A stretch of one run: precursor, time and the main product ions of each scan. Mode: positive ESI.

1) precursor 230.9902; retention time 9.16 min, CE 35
127.128 = 13;
134.993 = 22;
142.967 = 8;
187.061 = 56;
189.119 = 100;
213.105 = 70

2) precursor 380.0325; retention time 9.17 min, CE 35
311.947 = 100

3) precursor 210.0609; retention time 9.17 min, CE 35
175.074 = 5;
192.904 = 100

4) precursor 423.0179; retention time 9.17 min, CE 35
231.021 = 6;
255.184 = 2;
270.283 = 6;
317.123 = 6;
319.039 = 3;
326.870 = 8;
333.954 = 2;
334.767 = 1;
343.006 = 3;
352.069 = 12;
355.090 = 3;
361.121 = 11;
363.267 = 3;
377.210 = 6;
386.986 = 5;
393.072 = 3;
404.398 = 17;
405.012 = 100

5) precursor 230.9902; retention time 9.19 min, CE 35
89.093 = 14;
133.105 = 11;
143.065 = 27;
145.001 = 10;
171.190 = 20;
173.083 = 30;
185.185 = 6;
187.098 = 23;
213.087 = 100;
214.043 = 44

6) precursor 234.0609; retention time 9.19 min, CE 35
115.999 = 1;
149.176 = 6;
164.016 = 5;
172.134 = 7;
178.203 = 1;
180.189 = 2;
188.139 = 11;
188.920 = 2;
190.018 = 26;
198.199 = 23;
202.196 = 3;
202.956 = 6;
205.054 = 4;
206.042 = 3;
216.084 = 100;
217.071 = 14

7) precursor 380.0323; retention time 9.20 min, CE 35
311.962 = 100

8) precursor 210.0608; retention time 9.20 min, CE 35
175.080 = 6;
192.909 = 100

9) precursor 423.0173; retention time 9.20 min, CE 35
231.197 = 8;
237.067 = 1;
252.150 = 1;
270.217 = 3;
291.045 = 1;
316.816 = 4;
326.996 = 7;
332.697 = 2;
343.119 = 2;
349.214 = 2;
352.195 = 8;
361.006 = 9;
376.995 = 4;
378.800 = 2;
386.930 = 1;
393.096 = 4;
395.787 = 3;
404.896 = 100

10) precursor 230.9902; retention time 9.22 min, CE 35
129.112 = 14;
141.184 = 12;
146.130 = 10;
185.069 = 100;
185.993 = 7;
186.943 = 18;
199.137 = 29;
202.056 = 25;
203.207 = 30;
210.814 = 41;
213.066 = 63;
214.227 = 68

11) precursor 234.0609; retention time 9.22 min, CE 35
109.012 = 7;
125.988 = 7;
130.092 = 9;
133.150 = 11;
151.117 = 12;
162.049 = 12;
164.195 = 12;
172.029 = 36;
188.158 = 60;
189.912 = 59;
193.045 = 7;
196.201 = 7;
197.912 = 75;
201.915 = 22;
206.162 = 23;
216.154 = 100;
217.014 = 13;
219.094 = 20

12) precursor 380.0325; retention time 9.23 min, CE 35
310.124 = 3;
311.321 = 15;
312.021 = 100

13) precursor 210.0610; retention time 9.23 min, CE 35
175.029 = 5;
192.931 = 100

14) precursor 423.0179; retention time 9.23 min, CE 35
252.055 = 4;
270.270 = 6;
316.997 = 6;
318.828 = 2;
326.968 = 1;
334.278 = 2;
354.191 = 1;
358.671 = 3;
360.923 = 8;
363.253 = 1;
375.105 = 4;
378.978 = 2;
387.208 = 2;
392.737 = 2;
404.929 = 100;
414.125 = 1;
414.812 = 1

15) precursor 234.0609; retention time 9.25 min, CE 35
105.106 = 4;
114.077 = 21;
122.139 = 18;
136.081 = 5;
138.179 = 25;
153.081 = 14;
158.030 = 8;
163.090 = 9;
171.164 = 7;
172.161 = 12;
177.050 = 7;
177.905 = 21;
190.122 = 39;
193.141 = 22;
198.162 = 15;
206.074 = 50;
216.204 = 100;
220.857 = 14

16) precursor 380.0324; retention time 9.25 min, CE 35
311.943 = 100

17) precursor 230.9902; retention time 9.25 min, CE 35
131.156 = 32;
169.054 = 14;
187.048 = 14;
199.246 = 24;
202.991 = 19;
214.134 = 100

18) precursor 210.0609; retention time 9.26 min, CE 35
175.066 = 5;
192.930 = 100

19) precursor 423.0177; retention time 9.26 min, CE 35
171.114 = 2;
190.977 = 2;
231.103 = 10;
236.928 = 2;
270.090 = 5;
273.135 = 2;
299.161 = 2;
317.044 = 17;
318.989 = 3;
326.970 = 9;
343.059 = 7;
359.043 = 1;
361.136 = 3;
374.980 = 6;
387.068 = 3;
393.057 = 9;
395.063 = 2;
404.926 = 100

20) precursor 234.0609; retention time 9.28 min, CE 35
86.109 = 4;
102.083 = 7;
114.117 = 4;
149.161 = 7;
155.050 = 4;
160.125 = 5;
161.177 = 5;
161.922 = 5;
166.187 = 9;
172.075 = 11;
188.197 = 12;
190.175 = 28;
192.149 = 20;
198.116 = 47;
201.079 = 5;
206.090 = 24;
215.927 = 100;
217.145 = 6

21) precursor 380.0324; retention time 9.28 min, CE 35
311.997 = 100

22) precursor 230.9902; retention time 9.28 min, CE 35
123.921 = 60;
130.898 = 20;
132.077 = 22;
132.863 = 17;
147.091 = 18;
159.072 = 14;
184.125 = 55;
185.232 = 64;
186.828 = 12;
189.182 = 28;
199.210 = 8;
203.194 = 18;
212.204 = 63;
213.212 = 52;
214.005 = 100

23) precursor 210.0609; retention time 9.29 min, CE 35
175.089 = 5;
192.935 = 100

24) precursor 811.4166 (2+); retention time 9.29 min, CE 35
666.217 = 10;
666.852 = 5;
680.368 = 62;
681.385 = 4;
722.777 = 12;
723.630 = 4;
736.769 = 100;
737.475 = 30;
788.292 = 16;
789.028 = 8;
793.649 = 13;
802.111 = 5;
1065.416 = 4;
1066.546 = 7;
1164.532 = 9;
1165.535 = 17;
1166.509 = 6;
1222.518 = 6

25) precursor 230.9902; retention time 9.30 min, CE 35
132.058 = 12;
142.930 = 10;
171.224 = 31;
185.172 = 41;
187.012 = 58;
212.937 = 100

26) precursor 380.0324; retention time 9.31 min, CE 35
311.912 = 100

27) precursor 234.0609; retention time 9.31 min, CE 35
104.971 = 2;
117.155 = 2;
119.122 = 3;
122.050 = 4;
128.020 = 8;
144.068 = 4;
150.195 = 3;
171.998 = 3;
178.066 = 5;
188.205 = 13;
190.071 = 25;
192.147 = 5;
198.157 = 36;
206.067 = 32;
216.009 = 100;
217.157 = 2;
218.795 = 6;
225.041 = 11

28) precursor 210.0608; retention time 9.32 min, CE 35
174.970 = 6;
192.907 = 100

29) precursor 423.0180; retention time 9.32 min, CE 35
225.095 = 1;
231.053 = 3;
249.103 = 3;
292.878 = 1;
317.076 = 7;
325.194 = 1;
327.064 = 5;
342.864 = 3;
352.094 = 3;
355.141 = 2;
358.175 = 3;
361.065 = 8;
363.028 = 1;
374.089 = 1;
377.374 = 1;
387.192 = 3;
392.950 = 5;
405.045 = 100

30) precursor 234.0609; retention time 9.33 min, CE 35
106.144 = 2;
114.066 = 4;
120.047 = 2;
146.039 = 3;
162.062 = 5;
162.986 = 2;
168.961 = 1;
170.022 = 1;
172.224 = 4;
172.973 = 3;
175.901 = 1;
188.176 = 15;
190.073 = 13;
192.889 = 12;
198.102 = 37;
206.163 = 9;
216.084 = 100;
217.233 = 10

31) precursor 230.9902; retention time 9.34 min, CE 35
113.996 = 13;
143.052 = 16;
159.114 = 10;
173.059 = 8;
185.090 = 6;
187.013 = 35;
199.009 = 16;
203.170 = 11;
213.023 = 100;
214.234 = 59

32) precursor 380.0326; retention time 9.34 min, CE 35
311.993 = 100

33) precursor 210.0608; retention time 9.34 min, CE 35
175.035 = 5;
192.964 = 100

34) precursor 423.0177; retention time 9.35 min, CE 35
231.032 = 2;
237.122 = 1;
249.134 = 4;
254.937 = 2;
269.978 = 2;
273.012 = 2;
291.097 = 2;
317.163 = 9;
327.012 = 13;
343.069 = 4;
352.225 = 6;
360.940 = 6;
375.104 = 2;
376.879 = 2;
387.145 = 3;
392.985 = 6;
405.039 = 100;
414.067 = 2

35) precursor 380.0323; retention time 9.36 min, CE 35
311.956 = 100

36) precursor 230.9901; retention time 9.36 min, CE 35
84.044 = 3;
126.994 = 7;
143.163 = 5;
147.945 = 12;
149.011 = 5;
159.038 = 19;
177.122 = 4;
184.000 = 13;
184.906 = 32;
190.176 = 3;
195.225 = 9;
213.169 = 100;
214.223 = 21;
222.190 = 9

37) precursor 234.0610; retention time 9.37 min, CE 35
84.103 = 15;
100.028 = 5;
130.162 = 5;
147.097 = 7;
156.091 = 9;
169.902 = 7;
172.041 = 7;
178.062 = 9;
187.224 = 4;
188.056 = 5;
190.096 = 7;
192.844 = 9;
198.078 = 39;
206.055 = 31;
211.091 = 6;
213.242 = 5;
215.977 = 100;
216.969 = 9

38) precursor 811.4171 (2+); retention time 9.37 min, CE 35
666.168 = 10;
666.909 = 3;
680.354 = 49;
681.476 = 3;
723.066 = 9;
728.482 = 4;
736.964 = 100;
788.435 = 20;
793.555 = 7;
802.102 = 3;
995.395 = 3;
1065.400 = 3;
1066.438 = 6;
1164.626 = 8;
1165.537 = 15;
1166.554 = 5;
1221.699 = 4;
1222.581 = 6

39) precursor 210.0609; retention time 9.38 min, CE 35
175.020 = 6;
192.967 = 100

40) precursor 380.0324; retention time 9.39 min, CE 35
311.942 = 100

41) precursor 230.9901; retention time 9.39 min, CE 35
129.995 = 93;
135.099 = 16;
143.031 = 38;
148.173 = 18;
149.140 = 87;
172.207 = 17;
185.064 = 91;
189.241 = 29;
199.139 = 35;
203.148 = 100;
213.091 = 65;
214.257 = 81;
215.082 = 72

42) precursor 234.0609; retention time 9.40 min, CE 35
84.081 = 10;
129.166 = 5;
134.154 = 18;
136.957 = 9;
138.085 = 5;
152.079 = 6;
164.041 = 7;
171.901 = 11;
173.081 = 7;
185.219 = 4;
188.194 = 9;
190.182 = 6;
192.152 = 7;
198.127 = 55;
201.927 = 8;
206.180 = 16;
216.078 = 100;
219.215 = 4

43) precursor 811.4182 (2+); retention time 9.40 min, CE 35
308.229 = 3;
666.231 = 11;
666.880 = 4;
679.879 = 9;
680.519 = 30;
722.946 = 13;
727.897 = 6;
736.928 = 100;
737.975 = 5;
788.495 = 17;
793.674 = 7;
995.433 = 5;
1065.532 = 5;
1066.462 = 5;
1164.501 = 6;
1165.488 = 20;
1166.550 = 5;
1222.598 = 7

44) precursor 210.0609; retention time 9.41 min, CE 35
175.088 = 5;
192.907 = 100

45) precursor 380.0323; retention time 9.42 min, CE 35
311.924 = 100

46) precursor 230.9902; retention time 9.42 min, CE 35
114.050 = 27;
133.135 = 29;
151.031 = 18;
160.820 = 17;
173.040 = 6;
187.188 = 13;
189.177 = 31;
202.960 = 18;
213.243 = 43;
214.112 = 100

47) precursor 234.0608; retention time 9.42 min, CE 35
119.042 = 4;
138.065 = 4;
147.151 = 6;
159.084 = 6;
170.055 = 3;
172.143 = 9;
173.044 = 4;
179.812 = 4;
188.215 = 18;
189.888 = 34;
192.998 = 5;
197.970 = 28;
201.226 = 4;
202.251 = 4;
206.180 = 26;
207.084 = 3;
216.026 = 100;
217.105 = 5

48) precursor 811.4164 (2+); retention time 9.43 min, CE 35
666.271 = 11;
667.103 = 4;
679.773 = 6;
680.378 = 28;
681.023 = 14;
722.952 = 12;
727.786 = 4;
736.935 = 100;
737.999 = 4;
788.525 = 16;
793.656 = 8;
802.198 = 4;
1065.395 = 4;
1066.544 = 6;
1164.627 = 7;
1165.535 = 13;
1166.475 = 4;
1222.438 = 7

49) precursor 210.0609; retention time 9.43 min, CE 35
174.949 = 6;
192.950 = 100

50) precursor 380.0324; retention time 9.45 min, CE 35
310.928 = 3;
311.943 = 100

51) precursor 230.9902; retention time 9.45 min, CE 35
116.124 = 13;
127.012 = 8;
130.129 = 20;
141.075 = 9;
169.126 = 18;
174.906 = 24;
185.040 = 79;
203.257 = 9;
213.021 = 100;
214.108 = 85

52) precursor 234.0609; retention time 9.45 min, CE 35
116.082 = 19;
124.157 = 9;
159.053 = 12;
161.818 = 12;
172.010 = 20;
174.209 = 18;
175.033 = 13;
177.201 = 35;
187.971 = 19;
189.793 = 92;
192.179 = 14;
193.206 = 18;
198.041 = 73;
206.179 = 11;
211.149 = 8;
215.243 = 16;
216.145 = 100;
217.125 = 31

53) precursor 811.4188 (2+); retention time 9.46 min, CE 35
666.244 = 11;
667.045 = 4;
679.912 = 12;
680.530 = 39;
681.426 = 4;
722.823 = 11;
723.586 = 4;
736.932 = 100;
737.905 = 4;
788.493 = 22;
793.806 = 12;
1065.445 = 5;
1066.489 = 6;
1164.587 = 7;
1165.552 = 18;
1166.520 = 4;
1221.745 = 4;
1222.517 = 5

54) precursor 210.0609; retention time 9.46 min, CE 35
175.105 = 6;
192.956 = 100

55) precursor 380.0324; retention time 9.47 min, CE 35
311.971 = 100

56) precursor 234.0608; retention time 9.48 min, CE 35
115.897 = 2;
143.954 = 2;
145.137 = 2;
160.184 = 6;
160.838 = 3;
169.213 = 3;
172.126 = 23;
176.160 = 4;
188.060 = 27;
189.989 = 15;
192.053 = 8;
193.151 = 37;
198.098 = 72;
201.788 = 19;
203.851 = 7;
206.263 = 16;
216.177 = 100;
217.192 = 9

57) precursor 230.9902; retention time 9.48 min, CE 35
115.027 = 3;
168.008 = 11;
168.960 = 7;
175.099 = 15;
185.058 = 8;
187.025 = 10;
199.125 = 40;
212.210 = 5;
213.134 = 100;
215.060 = 6;
222.213 = 19

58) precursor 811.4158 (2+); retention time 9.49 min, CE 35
666.039 = 6;
666.666 = 7;
679.904 = 12;
680.548 = 40;
723.111 = 12;
727.776 = 4;
736.914 = 100;
737.903 = 5;
788.343 = 13;
789.037 = 5;
793.648 = 10;
802.060 = 4;
1065.385 = 3;
1066.488 = 8;
1164.484 = 6;
1165.518 = 15;
1166.500 = 5;
1222.516 = 5

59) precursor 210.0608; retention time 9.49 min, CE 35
174.978 = 6;
192.952 = 100

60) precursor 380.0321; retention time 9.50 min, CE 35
311.950 = 100

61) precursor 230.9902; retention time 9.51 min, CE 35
109.124 = 19;
142.939 = 25;
171.021 = 9;
185.977 = 28;
187.059 = 39;
189.949 = 46;
199.204 = 15;
213.188 = 100;
214.111 = 38

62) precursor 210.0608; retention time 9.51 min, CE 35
175.008 = 6;
192.932 = 100

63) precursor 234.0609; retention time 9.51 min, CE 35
107.055 = 2;
116.159 = 3;
138.032 = 5;
148.090 = 3;
152.070 = 2;
163.101 = 4;
172.174 = 10;
188.171 = 30;
189.032 = 5;
190.001 = 25;
193.028 = 22;
197.981 = 58;
206.232 = 37;
207.031 = 3;
210.819 = 5;
216.204 = 100;
217.078 = 10;
218.982 = 6

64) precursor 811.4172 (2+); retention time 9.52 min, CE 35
666.529 = 11;
679.876 = 9;
680.492 = 34;
722.885 = 9;
723.518 = 3;
727.918 = 4;
736.909 = 100;
737.958 = 5;
788.336 = 15;
789.084 = 7;
793.542 = 11;
794.435 = 3;
1065.390 = 3;
1066.438 = 6;
1164.589 = 6;
1165.550 = 16;
1166.562 = 4;
1222.475 = 8

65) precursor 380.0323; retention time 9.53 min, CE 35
311.917 = 100

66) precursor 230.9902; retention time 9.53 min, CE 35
125.141 = 9;
129.055 = 10;
147.152 = 63;
156.201 = 14;
171.020 = 10;
184.849 = 28;
199.054 = 9;
203.203 = 34;
212.908 = 100;
214.231 = 41;
221.821 = 80

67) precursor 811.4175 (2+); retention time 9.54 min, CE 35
308.347 = 5;
666.320 = 12;
680.373 = 64;
681.418 = 4;
722.602 = 5;
723.232 = 10;
728.526 = 5;
736.791 = 100;
737.471 = 35;
788.560 = 24;
793.497 = 12;
802.292 = 6;
995.512 = 4;
1066.502 = 9;
1164.588 = 10;
1165.463 = 17;
1166.664 = 6;
1222.587 = 7

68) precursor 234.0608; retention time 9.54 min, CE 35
121.082 = 11;
127.884 = 3;
130.119 = 4;
134.012 = 3;
145.184 = 6;
166.042 = 6;
169.038 = 3;
172.096 = 11;
188.141 = 35;
190.031 = 37;
193.018 = 9;
197.205 = 5;
198.082 = 26;
206.009 = 26;
209.267 = 5;
215.194 = 14;
216.105 = 100;
217.178 = 12

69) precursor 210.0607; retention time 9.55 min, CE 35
174.995 = 6;
192.989 = 100

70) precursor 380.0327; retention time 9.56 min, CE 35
311.968 = 100

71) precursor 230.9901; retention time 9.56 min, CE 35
69.897 = 9;
130.096 = 8;
141.099 = 6;
143.987 = 23;
170.970 = 25;
172.220 = 6;
184.119 = 13;
185.068 = 21;
187.131 = 48;
189.950 = 7;
194.919 = 13;
199.053 = 45;
203.161 = 40;
213.076 = 100;
214.211 = 16

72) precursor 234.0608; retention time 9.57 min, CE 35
105.932 = 4;
124.027 = 4;
128.028 = 7;
160.152 = 6;
164.174 = 8;
173.195 = 5;
176.133 = 5;
188.098 = 37;
188.972 = 16;
190.033 = 39;
191.125 = 15;
192.881 = 39;
198.094 = 46;
206.077 = 44;
207.232 = 8;
209.995 = 11;
211.158 = 8;
216.112 = 100

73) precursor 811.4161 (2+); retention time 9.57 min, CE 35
666.264 = 12;
666.898 = 4;
680.376 = 62;
722.884 = 12;
723.594 = 4;
727.675 = 4;
736.767 = 100;
737.479 = 31;
788.524 = 19;
793.657 = 12;
802.235 = 5;
995.364 = 4;
1065.548 = 4;
1066.476 = 6;
1164.537 = 8;
1165.523 = 20;
1166.492 = 8;
1222.536 = 11

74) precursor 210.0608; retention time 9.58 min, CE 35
175.021 = 6;
192.923 = 100

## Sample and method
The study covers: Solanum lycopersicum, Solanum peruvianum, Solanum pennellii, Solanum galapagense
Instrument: LTQ-FT (Thermo Fisher Scientific)
Run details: organism: Solanum pennellii; tissue: fruit; cultivar: LA0716
Title: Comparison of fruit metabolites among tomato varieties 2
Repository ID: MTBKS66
